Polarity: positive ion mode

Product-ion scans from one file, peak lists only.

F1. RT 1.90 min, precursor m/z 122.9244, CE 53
| m/z | Abund |
| :--- | :--- |
| 122.9245 | 100 |
| 82.0136 | 3 |
| 100.0246 | 3 |

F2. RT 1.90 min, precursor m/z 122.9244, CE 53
| m/z | Abund |
| :--- | :--- |
| 122.9245 | 100 |

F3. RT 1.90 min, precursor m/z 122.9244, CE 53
| m/z | Abund |
| :--- | :--- |
| 122.9245 | 100 |
| 123.0550 | 11 |

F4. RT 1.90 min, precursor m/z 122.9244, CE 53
| m/z | Abund |
| :--- | :--- |
| 122.9245 | 100 |
| 79.0179 | 5 |
| 100.0244 | 4 |
| 70.0126 | 4 |
| 82.0137 | 3 |

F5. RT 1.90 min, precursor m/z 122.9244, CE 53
| m/z | Abund |
| :--- | :--- |
| 122.9246 | 100 |
| 123.0551 | 5 |

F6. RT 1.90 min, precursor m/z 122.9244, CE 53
| m/z | Abund |
| :--- | :--- |
| 122.9245 | 100 |

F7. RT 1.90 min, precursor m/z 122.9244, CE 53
| m/z | Abund |
| :--- | :--- |
| 100.0242 | 100 |
| 79.0178 | 44 |
| 118.0348 | 27 |
| 70.0126 | 25 |
| 40.9872 | 20 |
| 82.0138 | 16 |
| 56.9648 | 14 |
| 122.9244 | 9 |
| 58.9978 | 6 |
| 88.0231 | 5 |

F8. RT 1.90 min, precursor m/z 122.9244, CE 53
| m/z | Abund |
| :--- | :--- |
| 122.9245 | 100 |
| 100.0243 | 25 |
| 79.0179 | 14 |
| 82.0138 | 11 |
| 70.0127 | 6 |
| 40.9872 | 5 |
| 56.9648 | 4 |
| 118.0348 | 3 |

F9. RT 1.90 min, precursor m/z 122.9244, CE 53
| m/z | Abund |
| :--- | :--- |
| 100.0243 | 100 |
| 79.0179 | 38 |
| 118.0348 | 26 |
| 70.0126 | 24 |
| 82.0138 | 19 |
| 40.9873 | 17 |
| 56.9648 | 11 |
| 122.9245 | 7 |
| 58.9979 | 5 |
| 105.0032 | 5 |

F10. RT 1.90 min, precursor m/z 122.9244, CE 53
| m/z | Abund |
| :--- | :--- |
| 122.9245 | 100 |
| 100.0242 | 16 |
| 79.0178 | 9 |
| 82.0137 | 9 |
| 70.0126 | 6 |
| 40.9872 | 4 |

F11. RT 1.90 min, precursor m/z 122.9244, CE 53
| m/z | Abund |
| :--- | :--- |
| 122.9246 | 100 |
| 79.0180 | 4 |

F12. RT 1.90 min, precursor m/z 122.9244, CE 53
| m/z | Abund |
| :--- | :--- |
| 122.9245 | 100 |
| 123.0552 | 32 |

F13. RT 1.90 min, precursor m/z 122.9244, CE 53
| m/z | Abund |
| :--- | :--- |
| 122.9246 | 100 |

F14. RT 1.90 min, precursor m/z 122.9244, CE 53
| m/z | Abund |
| :--- | :--- |
| 122.9245 | 100 |
| 123.0551 | 9 |

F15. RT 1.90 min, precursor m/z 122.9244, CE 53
| m/z | Abund |
| :--- | :--- |
| 122.9245 | 100 |

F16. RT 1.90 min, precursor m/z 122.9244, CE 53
| m/z | Abund |
| :--- | :--- |
| 100.0243 | 100 |
| 79.0179 | 43 |
| 118.0349 | 26 |
| 70.0126 | 21 |
| 82.0138 | 21 |
| 40.9873 | 19 |
| 122.9245 | 15 |
| 56.9648 | 12 |
| 58.9978 | 5 |
| 88.0232 | 5 |

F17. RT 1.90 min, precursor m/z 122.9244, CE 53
| m/z | Abund |
| :--- | :--- |
| 122.9246 | 100 |
| 100.0243 | 4 |
| 79.0179 | 3 |
| 82.0138 | 3 |

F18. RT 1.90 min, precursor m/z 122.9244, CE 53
| m/z | Abund |
| :--- | :--- |
| 122.9245 | 100 |
| 80.0495 | 48 |
| 106.0286 | 24 |
| 78.0340 | 22 |
| 92.0781 | 15 |
| 84.0808 | 15 |
| 78.0623 | 14 |
| 72.0807 | 14 |
| 96.0445 | 13 |

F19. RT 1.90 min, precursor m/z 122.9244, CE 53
| m/z | Abund |
| :--- | :--- |
| 100.0243 | 100 |
| 79.0179 | 45 |
| 70.0126 | 24 |
| 82.0138 | 24 |
| 118.0348 | 24 |
| 40.9873 | 18 |
| 56.9648 | 12 |
| 122.9245 | 10 |
| 88.0231 | 5 |
| 58.9979 | 5 |

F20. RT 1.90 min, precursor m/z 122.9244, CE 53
| m/z | Abund |
| :--- | :--- |
| 122.9245 | 100 |
| 100.0244 | 6 |

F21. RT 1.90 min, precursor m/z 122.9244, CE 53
| m/z | Abund |
| :--- | :--- |
| 122.9244 | 100 |
| 123.0552 | 20 |

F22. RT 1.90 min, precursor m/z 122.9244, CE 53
| m/z | Abund |
| :--- | :--- |
| 100.0243 | 100 |
| 79.0178 | 46 |
| 82.0138 | 26 |
| 70.0126 | 25 |
| 118.0348 | 23 |
| 40.9873 | 20 |
| 122.9244 | 18 |
| 56.9648 | 14 |
| 88.0231 | 5 |
| 58.9978 | 5 |

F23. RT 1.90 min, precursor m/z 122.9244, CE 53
| m/z | Abund |
| :--- | :--- |
| 122.9245 | 100 |

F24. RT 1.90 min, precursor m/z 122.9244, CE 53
| m/z | Abund |
| :--- | :--- |
| 122.9244 | 100 |
| 80.0495 | 13 |

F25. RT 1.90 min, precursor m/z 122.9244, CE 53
| m/z | Abund |
| :--- | :--- |
| 122.9245 | 100 |

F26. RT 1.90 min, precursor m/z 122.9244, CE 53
| m/z | Abund |
| :--- | :--- |
| 122.9245 | 100 |
| 80.0495 | 22 |
| 84.0809 | 12 |

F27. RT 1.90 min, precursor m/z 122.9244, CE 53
| m/z | Abund |
| :--- | :--- |
| 122.9245 | 100 |
| 79.0179 | 5 |
| 58.5046 | 4 |

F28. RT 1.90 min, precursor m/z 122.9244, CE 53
| m/z | Abund |
| :--- | :--- |
| 122.9245 | 100 |
| 123.0554 | 20 |

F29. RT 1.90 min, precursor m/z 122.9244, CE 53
| m/z | Abund |
| :--- | :--- |
| 122.9245 | 100 |
| 100.0243 | 4 |
| 82.0138 | 3 |

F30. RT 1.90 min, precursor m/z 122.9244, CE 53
| m/z | Abund |
| :--- | :--- |
| 100.0243 | 100 |
| 79.0179 | 39 |
| 118.0349 | 24 |
| 70.0126 | 24 |
| 82.0138 | 23 |
| 40.9873 | 18 |
| 122.9245 | 15 |
| 56.9649 | 12 |
| 105.0032 | 6 |
| 58.9979 | 6 |

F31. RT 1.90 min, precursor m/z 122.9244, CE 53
| m/z | Abund |
| :--- | :--- |
| 122.9244 | 100 |
| 100.0245 | 5 |

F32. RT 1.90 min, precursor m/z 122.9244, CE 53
| m/z | Abund |
| :--- | :--- |
| 122.9245 | 100 |
| 123.0551 | 10 |

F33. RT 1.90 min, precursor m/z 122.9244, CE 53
| m/z | Abund |
| :--- | :--- |
| 100.0243 | 100 |
| 118.0349 | 28 |
| 79.0179 | 25 |
| 40.9873 | 20 |
| 82.0138 | 19 |
| 70.0126 | 15 |
| 122.9246 | 12 |
| 56.9649 | 7 |
| 58.9979 | 5 |
| 105.0032 | 5 |

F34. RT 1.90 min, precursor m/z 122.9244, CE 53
| m/z | Abund |
| :--- | :--- |
| 122.9245 | 100 |
| 100.0244 | 6 |
| 82.0139 | 4 |

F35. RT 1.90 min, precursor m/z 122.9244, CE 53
| m/z | Abund |
| :--- | :--- |
| 100.0242 | 100 |
| 79.0178 | 33 |
| 118.0348 | 29 |
| 70.0126 | 19 |
| 122.9245 | 14 |
| 82.0138 | 14 |
| 40.9872 | 12 |
| 56.9648 | 8 |
| 58.9978 | 6 |
| 105.0032 | 5 |

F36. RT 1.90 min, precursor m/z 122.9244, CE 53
| m/z | Abund |
| :--- | :--- |
| 122.9245 | 100 |

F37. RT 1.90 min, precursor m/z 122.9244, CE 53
| m/z | Abund |
| :--- | :--- |
| 100.0243 | 100 |
| 79.0179 | 30 |
| 118.0349 | 26 |
| 82.0138 | 18 |
| 40.9873 | 17 |
| 70.0126 | 17 |
| 122.9245 | 11 |
| 56.9649 | 9 |
| 105.0033 | 5 |
| 88.0231 | 5 |

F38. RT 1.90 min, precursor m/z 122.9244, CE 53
| m/z | Abund |
| :--- | :--- |
| 122.9245 | 100 |
| 100.0244 | 7 |
| 82.0138 | 4 |
| 79.0179 | 4 |

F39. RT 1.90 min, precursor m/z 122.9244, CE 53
| m/z | Abund |
| :--- | :--- |
| 122.9245 | 100 |

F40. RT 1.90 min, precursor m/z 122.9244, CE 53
| m/z | Abund |
| :--- | :--- |
| 122.9245 | 100 |

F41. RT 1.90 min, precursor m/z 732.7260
| m/z | Abund |
| :--- | :--- |
| 290.8470 | 100 |
| 122.9244 | 89 |
| 206.8857 | 65 |
| 542.7310 | 42 |
| 458.7697 | 30 |
| 292.8450 | 28 |
| 544.7292 | 22 |
| 626.6924 | 17 |
| 710.6537 | 15 |
| 208.8839 | 15 |

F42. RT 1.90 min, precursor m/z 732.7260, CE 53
| m/z | Abund |
| :--- | :--- |
| 251.0308 | 100 |
| 206.8859 | 53 |
| 290.8473 | 50 |
| 418.9541 | 29 |
| 334.9926 | 25 |
| 458.7711 | 20 |
| 586.8748 | 15 |
| 542.7313 | 15 |
| 502.9149 | 9 |
| 670.8361 | 9 |

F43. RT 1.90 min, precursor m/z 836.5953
| m/z | Abund |
| :--- | :--- |
| 290.8470 | 100 |
| 122.9244 | 77 |
| 206.8857 | 62 |
| 542.7310 | 47 |
| 458.7697 | 34 |
| 292.8450 | 29 |
| 544.7292 | 24 |
| 710.6536 | 19 |
| 626.6924 | 19 |
| 794.6149 | 16 |

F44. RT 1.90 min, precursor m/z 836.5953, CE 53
| m/z | Abund |
| :--- | :--- |
| 206.8859 | 100 |
| 122.9245 | 93 |
| 290.8472 | 84 |
| 542.7309 | 40 |
| 458.7697 | 33 |
| 455.9729 | 11 |
| 626.6934 | 9 |
| 710.6557 | 9 |
| 374.8079 | 6 |
| 794.6157 | 6 |

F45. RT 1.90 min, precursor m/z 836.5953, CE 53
| m/z | Abund |
| :--- | :--- |
| 206.8858 | 100 |
| 122.9245 | 93 |
| 290.8473 | 80 |
| 542.7310 | 41 |
| 458.7698 | 30 |
| 626.6909 | 10 |
| 710.6528 | 8 |
| 374.8097 | 7 |
| 455.9718 | 6 |
| 208.8838 | 5 |

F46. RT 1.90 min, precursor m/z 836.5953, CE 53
| m/z | Abund |
| :--- | :--- |
| 206.8859 | 100 |
| 122.9246 | 93 |
| 290.8474 | 91 |
| 542.7317 | 44 |
| 458.7704 | 29 |
| 455.9742 | 14 |
| 626.6950 | 10 |
| 710.6579 | 9 |
| 208.9729 | 9 |
| 374.8084 | 7 |

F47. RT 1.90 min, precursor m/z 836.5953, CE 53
| m/z | Abund |
| :--- | :--- |
| 206.8859 | 100 |
| 122.9246 | 98 |
| 290.8474 | 81 |
| 542.7313 | 40 |
| 458.7701 | 29 |
| 710.6534 | 9 |
| 455.9741 | 9 |
| 626.6945 | 8 |
| 208.8844 | 6 |
| 374.8098 | 5 |

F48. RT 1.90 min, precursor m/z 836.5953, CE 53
| m/z | Abund |
| :--- | :--- |
| 122.9245 | 100 |
| 206.8858 | 100 |
| 290.8472 | 85 |
| 542.7308 | 44 |
| 458.7703 | 31 |
| 626.6943 | 11 |
| 710.6558 | 8 |
| 292.8455 | 6 |
| 374.8090 | 6 |
| 544.7285 | 6 |

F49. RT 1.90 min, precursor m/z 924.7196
| m/z | Abund |
| :--- | :--- |
| 290.8470 | 100 |
| 122.9244 | 86 |
| 206.8857 | 65 |
| 542.7309 | 43 |
| 213.0747 | 42 |
| 251.0305 | 37 |
| 458.7697 | 30 |
| 292.8450 | 28 |
| 544.7292 | 22 |
| 670.8371 | 17 |

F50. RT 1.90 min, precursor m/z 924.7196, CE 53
| m/z | Abund |
| :--- | :--- |
| 251.0306 | 100 |
| 418.9531 | 29 |
| 253.0287 | 22 |
| 122.9244 | 17 |
| 420.9517 | 17 |
| 334.9918 | 17 |
| 206.8860 | 12 |
| 290.8472 | 10 |
| 588.8737 | 9 |
| 502.9148 | 9 |

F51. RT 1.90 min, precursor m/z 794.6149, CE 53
| m/z | Abund |
| :--- | :--- |
| 290.8471 | 100 |
| 122.9245 | 88 |
| 206.8859 | 87 |
| 458.7697 | 44 |
| 374.8085 | 12 |
| 542.7288 | 11 |
| 251.0297 | 5 |

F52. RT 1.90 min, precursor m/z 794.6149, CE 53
| m/z | Abund |
| :--- | :--- |
| 290.8472 | 100 |
| 206.8858 | 92 |
| 122.9245 | 89 |
| 458.7696 | 46 |
| 374.8092 | 13 |
| 542.7314 | 11 |

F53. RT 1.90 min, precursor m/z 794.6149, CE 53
| m/z | Abund |
| :--- | :--- |
| 290.8472 | 100 |
| 206.8858 | 90 |
| 122.9245 | 90 |
| 458.7703 | 47 |
| 374.8083 | 15 |
| 542.7310 | 12 |

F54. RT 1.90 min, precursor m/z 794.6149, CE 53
| m/z | Abund |
| :--- | :--- |
| 290.8473 | 100 |
| 206.8858 | 88 |
| 122.9245 | 87 |
| 458.7701 | 48 |
| 374.8090 | 14 |
| 542.7302 | 10 |
| 251.0313 | 9 |

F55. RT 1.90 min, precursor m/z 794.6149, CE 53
| m/z | Abund |
| :--- | :--- |
| 290.8474 | 100 |
| 122.9246 | 97 |
| 206.8859 | 94 |
| 458.7703 | 45 |
| 374.8091 | 13 |
| 542.7305 | 12 |

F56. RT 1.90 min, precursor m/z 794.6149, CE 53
| m/z | Abund |
| :--- | :--- |
| 290.8472 | 100 |
| 122.9245 | 87 |
| 206.8859 | 86 |
| 458.7699 | 47 |
| 542.7314 | 14 |
| 374.8088 | 14 |

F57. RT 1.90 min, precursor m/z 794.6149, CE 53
| m/z | Abund |
| :--- | :--- |
| 290.8472 | 100 |
| 122.9245 | 94 |
| 206.8858 | 92 |
| 458.7700 | 42 |
| 374.8082 | 14 |
| 542.7313 | 11 |

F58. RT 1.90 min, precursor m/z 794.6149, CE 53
| m/z | Abund |
| :--- | :--- |
| 290.8472 | 100 |
| 122.9245 | 86 |
| 206.8858 | 79 |
| 458.7701 | 45 |
| 374.8093 | 13 |
| 542.7311 | 10 |
| 251.0309 | 3 |

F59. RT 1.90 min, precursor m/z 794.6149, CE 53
| m/z | Abund |
| :--- | :--- |
| 290.8473 | 100 |
| 122.9245 | 87 |
| 206.8859 | 87 |
| 458.7700 | 45 |
| 374.8094 | 12 |
| 542.7325 | 11 |

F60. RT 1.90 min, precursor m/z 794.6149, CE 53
| m/z | Abund |
| :--- | :--- |
| 290.8473 | 100 |
| 122.9245 | 93 |
| 206.8859 | 89 |
| 458.7700 | 45 |
| 374.8089 | 14 |
| 542.7323 | 11 |

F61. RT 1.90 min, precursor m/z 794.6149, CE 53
| m/z | Abund |
| :--- | :--- |
| 290.8472 | 100 |
| 122.9245 | 82 |
| 206.8858 | 81 |
| 458.7700 | 41 |
| 208.9717 | 15 |
| 455.9757 | 12 |
| 374.8088 | 12 |
| 542.7341 | 10 |
| 251.0329 | 5 |

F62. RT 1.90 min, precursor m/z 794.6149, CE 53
| m/z | Abund |
| :--- | :--- |
| 290.8473 | 100 |
| 206.8858 | 96 |
| 122.9245 | 91 |
| 458.7701 | 46 |
| 374.8086 | 14 |
| 542.7310 | 14 |

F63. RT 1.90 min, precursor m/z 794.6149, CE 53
| m/z | Abund |
| :--- | :--- |
| 290.8472 | 100 |
| 206.8858 | 87 |
| 122.9245 | 85 |
| 458.7697 | 45 |
| 374.8084 | 13 |
| 542.7313 | 12 |

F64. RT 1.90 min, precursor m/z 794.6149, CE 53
| m/z | Abund |
| :--- | :--- |
| 290.8474 | 100 |
| 206.8860 | 83 |
| 122.9246 | 79 |
| 458.7703 | 43 |
| 251.0308 | 15 |
| 374.8090 | 13 |
| 542.7323 | 11 |
| 409.1556 | 3 |

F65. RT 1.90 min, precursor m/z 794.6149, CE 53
| m/z | Abund |
| :--- | :--- |
| 290.8472 | 100 |
| 122.9245 | 90 |
| 206.8858 | 83 |
| 458.7702 | 49 |
| 374.8085 | 14 |
| 542.7310 | 12 |
| 251.0305 | 4 |

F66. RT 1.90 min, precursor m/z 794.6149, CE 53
| m/z | Abund |
| :--- | :--- |
| 290.8472 | 100 |
| 206.8859 | 93 |
| 122.9245 | 91 |
| 458.7699 | 46 |
| 542.7308 | 13 |
| 374.8090 | 12 |
| 251.0297 | 3 |

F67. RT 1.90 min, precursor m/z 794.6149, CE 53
| m/z | Abund |
| :--- | :--- |
| 290.8471 | 100 |
| 206.8857 | 83 |
| 122.9244 | 78 |
| 458.7702 | 48 |
| 208.9725 | 14 |
| 374.8082 | 13 |
| 455.9774 | 12 |
| 542.7324 | 9 |
| 251.0302 | 5 |
| 625.9824 | 4 |

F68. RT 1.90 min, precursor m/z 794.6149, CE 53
| m/z | Abund |
| :--- | :--- |
| 290.8473 | 100 |
| 206.8859 | 96 |
| 122.9245 | 95 |
| 458.7699 | 46 |
| 374.8082 | 13 |
| 542.7317 | 12 |

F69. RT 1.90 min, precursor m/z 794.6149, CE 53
| m/z | Abund |
| :--- | :--- |
| 290.8472 | 100 |
| 122.9245 | 84 |
| 206.8859 | 80 |
| 458.7697 | 44 |
| 208.9727 | 36 |
| 455.9751 | 15 |
| 374.8090 | 12 |
| 251.0306 | 11 |
| 625.9856 | 8 |
| 542.7296 | 6 |

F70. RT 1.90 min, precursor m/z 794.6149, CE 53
| m/z | Abund |
| :--- | :--- |
| 290.8471 | 100 |
| 206.8858 | 91 |
| 122.9245 | 89 |
| 458.7698 | 43 |
| 374.8087 | 13 |
| 542.7308 | 13 |

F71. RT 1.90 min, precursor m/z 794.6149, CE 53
| m/z | Abund |
| :--- | :--- |
| 290.8473 | 100 |
| 206.8859 | 89 |
| 122.9245 | 89 |
| 458.7704 | 45 |
| 374.8088 | 13 |
| 542.7311 | 13 |
| 251.0318 | 3 |

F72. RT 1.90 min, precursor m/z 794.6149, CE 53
| m/z | Abund |
| :--- | :--- |
| 290.8472 | 100 |
| 206.8858 | 96 |
| 122.9245 | 91 |
| 458.7701 | 46 |
| 374.8085 | 16 |
| 542.7321 | 12 |
| 208.9724 | 9 |
| 455.9737 | 8 |
| 251.0312 | 4 |

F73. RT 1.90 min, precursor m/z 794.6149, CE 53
| m/z | Abund |
| :--- | :--- |
| 290.8472 | 100 |
| 206.8859 | 86 |
| 122.9245 | 85 |
| 458.7696 | 47 |
| 542.7319 | 14 |
| 374.8089 | 13 |

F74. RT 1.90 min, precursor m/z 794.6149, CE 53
| m/z | Abund |
| :--- | :--- |
| 290.8474 | 100 |
| 206.8859 | 74 |
| 122.9245 | 73 |
| 458.7697 | 42 |
| 208.9730 | 12 |
| 374.8085 | 12 |
| 542.7331 | 12 |
| 455.9709 | 6 |

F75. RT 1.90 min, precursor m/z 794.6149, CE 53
| m/z | Abund |
| :--- | :--- |
| 290.8474 | 100 |
| 206.8861 | 87 |
| 122.9246 | 77 |
| 458.7706 | 47 |
| 542.7303 | 14 |
| 374.8102 | 12 |
| 208.9727 | 5 |

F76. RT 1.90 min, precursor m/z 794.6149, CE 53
| m/z | Abund |
| :--- | :--- |
| 290.8474 | 100 |
| 122.9246 | 90 |
| 206.8860 | 88 |
| 458.7706 | 45 |
| 374.8085 | 12 |
| 542.7313 | 12 |

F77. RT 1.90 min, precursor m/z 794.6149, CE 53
| m/z | Abund |
| :--- | :--- |
| 290.8473 | 100 |
| 122.9245 | 88 |
| 206.8858 | 84 |
| 458.7701 | 44 |
| 374.8087 | 12 |
| 542.7322 | 11 |
| 251.0306 | 7 |

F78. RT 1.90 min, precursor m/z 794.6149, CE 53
| m/z | Abund |
| :--- | :--- |
| 290.8473 | 100 |
| 206.8859 | 90 |
| 122.9245 | 89 |
| 458.7701 | 44 |
| 542.7316 | 13 |
| 374.8086 | 12 |

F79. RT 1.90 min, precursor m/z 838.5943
| m/z | Abund |
| :--- | :--- |
| 290.8470 | 100 |
| 122.9244 | 77 |
| 206.8857 | 62 |
| 542.7310 | 47 |
| 458.7697 | 34 |
| 292.8450 | 29 |
| 544.7292 | 24 |
| 710.6536 | 19 |
| 626.6924 | 19 |
| 794.6149 | 16 |

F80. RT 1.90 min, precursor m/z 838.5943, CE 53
| m/z | Abund |
| :--- | :--- |
| 251.0308 | 100 |
| 122.9245 | 90 |
| 206.8859 | 87 |
| 290.8473 | 66 |
| 418.9536 | 49 |
| 292.8456 | 28 |
| 208.8841 | 27 |
| 334.9918 | 22 |
| 542.7316 | 21 |
| 458.7706 | 20 |

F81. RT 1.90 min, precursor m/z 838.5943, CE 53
| m/z | Abund |
| :--- | :--- |
| 251.0307 | 100 |
| 122.9245 | 62 |
| 206.8859 | 60 |
| 418.9534 | 48 |
| 290.8473 | 47 |
| 334.9922 | 23 |
| 292.8454 | 18 |
| 208.8842 | 17 |
| 542.7313 | 15 |
| 544.7299 | 14 |

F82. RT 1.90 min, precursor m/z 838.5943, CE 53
| m/z | Abund |
| :--- | :--- |
| 251.0308 | 100 |
| 122.9245 | 74 |
| 206.8859 | 70 |
| 290.8473 | 55 |
| 418.9535 | 49 |
| 208.8842 | 22 |
| 292.8456 | 22 |
| 334.9920 | 22 |
| 542.7309 | 19 |
| 544.7296 | 16 |

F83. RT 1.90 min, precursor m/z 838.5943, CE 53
| m/z | Abund |
| :--- | :--- |
| 251.0306 | 100 |
| 122.9244 | 45 |
| 418.9532 | 45 |
| 206.8858 | 43 |
| 290.8470 | 36 |
| 334.9920 | 22 |
| 292.8457 | 15 |
| 208.8839 | 13 |
| 542.7303 | 12 |
| 544.7300 | 11 |

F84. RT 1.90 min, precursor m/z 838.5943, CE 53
| m/z | Abund |
| :--- | :--- |
| 251.0307 | 100 |
| 418.9533 | 51 |
| 122.9245 | 42 |
| 206.8858 | 41 |
| 290.8472 | 34 |
| 334.9918 | 23 |
| 292.8453 | 14 |
| 208.8840 | 12 |
| 542.7311 | 11 |
| 502.9149 | 11 |

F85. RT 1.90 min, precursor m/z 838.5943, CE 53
| m/z | Abund |
| :--- | :--- |
| 251.0307 | 100 |
| 418.9534 | 51 |
| 122.9245 | 50 |
| 206.8860 | 48 |
| 290.8474 | 37 |
| 334.9922 | 25 |
| 292.8455 | 16 |
| 208.8841 | 14 |
| 502.9151 | 13 |
| 542.7310 | 12 |

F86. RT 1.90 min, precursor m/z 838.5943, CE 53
| m/z | Abund |
| :--- | :--- |
| 251.0306 | 100 |
| 122.9245 | 51 |
| 418.9532 | 51 |
| 206.8858 | 50 |
| 290.8471 | 38 |
| 208.9724 | 25 |
| 334.9919 | 24 |
| 292.8455 | 14 |
| 542.7306 | 13 |
| 458.7695 | 13 |

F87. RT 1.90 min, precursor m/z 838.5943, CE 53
| m/z | Abund |
| :--- | :--- |
| 251.0307 | 100 |
| 122.9245 | 56 |
| 206.8860 | 54 |
| 418.9534 | 50 |
| 290.8473 | 45 |
| 334.9920 | 23 |
| 292.8458 | 17 |
| 208.8840 | 16 |
| 544.7302 | 13 |
| 458.7701 | 13 |

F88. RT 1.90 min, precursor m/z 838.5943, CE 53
| m/z | Abund |
| :--- | :--- |
| 251.0308 | 100 |
| 206.8860 | 72 |
| 122.9246 | 69 |
| 418.9536 | 59 |
| 290.8475 | 56 |
| 334.9923 | 24 |
| 292.8457 | 23 |
| 208.8842 | 22 |
| 542.7308 | 20 |
| 544.7294 | 19 |

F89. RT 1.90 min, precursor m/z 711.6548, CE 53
| m/z | Abund |
| :--- | :--- |
| 122.9245 | 100 |
| 206.8858 | 83 |
| 290.8473 | 76 |
| 292.8454 | 26 |
| 458.7698 | 20 |
| 208.8840 | 20 |
| 124.9226 | 13 |
| 460.7679 | 12 |
| 542.7313 | 11 |
| 291.8506 | 8 |

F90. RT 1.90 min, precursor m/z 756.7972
| m/z | Abund |
| :--- | :--- |
| 290.8470 | 100 |
| 122.9244 | 86 |
| 206.8857 | 65 |
| 542.7309 | 43 |
| 213.0747 | 42 |
| 251.0305 | 37 |
| 458.7697 | 30 |
| 292.8450 | 28 |
| 544.7292 | 22 |
| 670.8371 | 17 |

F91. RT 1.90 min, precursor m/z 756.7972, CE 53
| m/z | Abund |
| :--- | :--- |
| 251.0307 | 100 |
| 122.9246 | 25 |
| 253.0289 | 24 |
| 418.9528 | 22 |
| 420.9518 | 21 |
| 208.9726 | 20 |
| 334.9917 | 20 |
| 206.8857 | 18 |
| 421.0393 | 14 |
| 336.9901 | 11 |

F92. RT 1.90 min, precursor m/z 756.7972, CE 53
| m/z | Abund |
| :--- | :--- |
| 251.0308 | 100 |
| 208.9726 | 48 |
| 421.0406 | 27 |
| 122.9246 | 25 |
| 418.9530 | 20 |
| 253.0288 | 19 |
| 206.8859 | 19 |
| 334.9922 | 19 |
| 420.9531 | 16 |
| 290.8469 | 15 |

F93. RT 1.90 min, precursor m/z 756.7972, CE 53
| m/z | Abund |
| :--- | :--- |
| 251.0309 | 100 |
| 122.9246 | 36 |
| 253.0291 | 30 |
| 418.9539 | 26 |
| 206.8861 | 24 |
| 420.9517 | 24 |
| 334.9920 | 21 |
| 290.8473 | 15 |
| 292.8453 | 12 |
| 208.8845 | 12 |

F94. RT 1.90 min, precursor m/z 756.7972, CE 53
| m/z | Abund |
| :--- | :--- |
| 251.0307 | 100 |
| 253.0290 | 31 |
| 418.9533 | 30 |
| 420.9514 | 26 |
| 334.9920 | 24 |
| 122.9245 | 23 |
| 206.8858 | 14 |
| 336.9900 | 13 |
| 336.8438 | 12 |
| 290.8473 | 10 |

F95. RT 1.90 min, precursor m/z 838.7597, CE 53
| m/z | Abund |
| :--- | :--- |
| 251.0307 | 100 |
| 418.9536 | 47 |
| 206.8859 | 26 |
| 122.9245 | 26 |
| 334.9920 | 24 |
| 290.8471 | 20 |
| 502.9140 | 12 |
| 292.8455 | 7 |
| 208.8840 | 7 |
| 586.8757 | 6 |

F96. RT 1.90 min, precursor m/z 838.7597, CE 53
| m/z | Abund |
| :--- | :--- |
| 251.0307 | 100 |
| 122.9245 | 47 |
| 418.9533 | 44 |
| 206.8859 | 43 |
| 290.8472 | 33 |
| 334.9921 | 22 |
| 292.8455 | 14 |
| 208.8840 | 13 |
| 544.7301 | 10 |
| 542.7307 | 10 |

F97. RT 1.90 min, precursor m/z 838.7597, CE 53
| m/z | Abund |
| :--- | :--- |
| 251.0307 | 100 |
| 418.9535 | 49 |
| 122.9245 | 40 |
| 206.8858 | 39 |
| 290.8474 | 31 |
| 334.9918 | 25 |
| 292.8460 | 12 |
| 502.9146 | 11 |
| 208.8841 | 10 |
| 542.7323 | 10 |

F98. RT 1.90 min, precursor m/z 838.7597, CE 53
| m/z | Abund |
| :--- | :--- |
| 251.0306 | 100 |
| 418.9532 | 46 |
| 334.9919 | 25 |
| 122.9245 | 16 |
| 206.8857 | 15 |
| 290.8474 | 11 |
| 502.9135 | 11 |
| 586.8745 | 7 |
| 292.8452 | 4 |
| 208.8843 | 4 |

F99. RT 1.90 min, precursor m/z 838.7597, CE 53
| m/z | Abund |
| :--- | :--- |
| 251.0306 | 100 |
| 418.9532 | 47 |
| 206.8858 | 37 |
| 122.9245 | 35 |
| 290.8471 | 27 |
| 334.9921 | 23 |
| 502.9155 | 12 |
| 292.8453 | 11 |
| 208.8839 | 10 |
| 542.7311 | 9 |

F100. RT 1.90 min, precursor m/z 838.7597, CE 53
| m/z | Abund |
| :--- | :--- |
| 251.0307 | 100 |
| 418.9536 | 52 |
| 122.9245 | 47 |
| 206.8859 | 43 |
| 290.8472 | 33 |
| 334.9919 | 24 |
| 208.8839 | 15 |
| 292.8455 | 14 |
| 542.7316 | 12 |
| 502.9146 | 11 |
